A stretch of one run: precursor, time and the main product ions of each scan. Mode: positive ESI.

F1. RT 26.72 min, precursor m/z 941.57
mass:497.3483, i:8
mass:659.3718, i:100
mass:660.3622, i:28
mass:685.3240, i:38
mass:686.3340, i:12
mass:779.4396, i:9
mass:780.6242, i:4
mass:908.5414, i:17
mass:909.5175, i:16
mass:910.5247, i:5

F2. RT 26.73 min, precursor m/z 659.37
mass:347.0812, i:9
mass:363.1720, i:2
mass:365.1094, i:1
mass:403.1934, i:2
mass:405.1494, i:18
mass:406.1840, i:2
mass:497.2795, i:100
mass:498.3417, i:21
mass:515.4083, i:1

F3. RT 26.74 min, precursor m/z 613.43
mass:257.1827, i:2
mass:301.2036, i:100
mass:302.2244, i:4
mass:313.2059, i:60
mass:335.2288, i:33
mass:336.2040, i:3
mass:357.2534, i:71
mass:359.2220, i:1
mass:578.6000, i:2
mass:595.0807, i:9

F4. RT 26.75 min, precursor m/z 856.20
mass:335.2405, i:10
mass:337.2144, i:6
mass:521.4833, i:6
mass:561.2910, i:19
mass:577.2330, i:15
mass:595.3948, i:27
mass:613.4476, i:100
mass:821.4147, i:15
mass:838.7880, i:5
mass:839.4260, i:54

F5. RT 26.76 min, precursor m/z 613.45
mass:335.1583, i:8
mass:337.1910, i:8
mass:339.3716, i:7
mass:503.4291, i:10
mass:521.4390, i:45
mass:539.4760, i:22
mass:557.4373, i:9
mass:559.3892, i:7
mass:577.5429, i:11
mass:595.5389, i:100

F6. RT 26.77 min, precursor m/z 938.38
mass:313.1990, i:82
mass:314.2498, i:12
mass:339.2751, i:70
mass:340.3419, i:10
mass:577.5001, i:40
mass:578.4780, i:15
mass:594.2664, i:11
mass:595.3332, i:100
mass:739.4339, i:5
mass:756.7166, i:13

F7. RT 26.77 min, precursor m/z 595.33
mass:239.1693, i:15
mass:247.3045, i:4
mass:257.1718, i:21
mass:265.3004, i:14
mass:283.2275, i:7
mass:313.2548, i:69
mass:321.2861, i:2
mass:339.3097, i:81
mass:577.4061, i:100
mass:578.1455, i:2

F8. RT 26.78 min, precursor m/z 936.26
mass:313.2341, i:100
mass:337.2583, i:7
mass:339.2080, i:73
mass:575.4276, i:8
mass:576.6700, i:6
mass:577.5765, i:51
mass:593.0334, i:7
mass:594.2653, i:15
mass:595.1819, i:63
mass:739.5322, i:5

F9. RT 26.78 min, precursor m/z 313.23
mass:94.9881, i:52
mass:97.0515, i:20
mass:109.0562, i:41
mass:111.0878, i:11
mass:123.0563, i:29
mass:137.0638, i:16
mass:150.9566, i:9
mass:165.1771, i:13
mass:239.1881, i:35
mass:257.2527, i:100

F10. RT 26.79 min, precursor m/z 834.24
mass:261.2208, i:11
mass:313.2927, i:49
mass:335.2866, i:41
mass:539.1665, i:42
mass:561.2085, i:40
mass:573.3957, i:100
mass:591.3263, i:65
mass:781.4246, i:18
mass:799.3835, i:45
mass:817.2018, i:88

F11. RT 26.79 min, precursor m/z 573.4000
mass:239.1515, i:7
mass:243.1558, i:29
mass:261.1708, i:77
mass:299.1694, i:11
mass:313.2381, i:61
mass:317.1567, i:100
mass:481.4249, i:15
mass:499.3251, i:48
mass:517.3624, i:50
mass:555.3976, i:11

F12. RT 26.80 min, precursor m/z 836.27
mass:313.2460, i:47
mass:335.2443, i:40
mass:539.2649, i:46
mass:561.2526, i:33
mass:573.4551, i:80
mass:574.4725, i:35
mass:591.2791, i:69
mass:799.3748, i:39
mass:817.3052, i:100
mass:818.2806, i:36

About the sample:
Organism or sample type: Picocystis sp.
Instrument: LTQ XL
Preparation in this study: Total lipid extracts of phytoplankton cultures analysed by LC-MS on an LTQ XL in positive ion mode.
This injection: strain: SENEW1; extract: total lipid extract; method: LTQ XL, positive mode
Study: Eukaryotic marine phytoplankton cultures total lipid extracts positive mode
Accession: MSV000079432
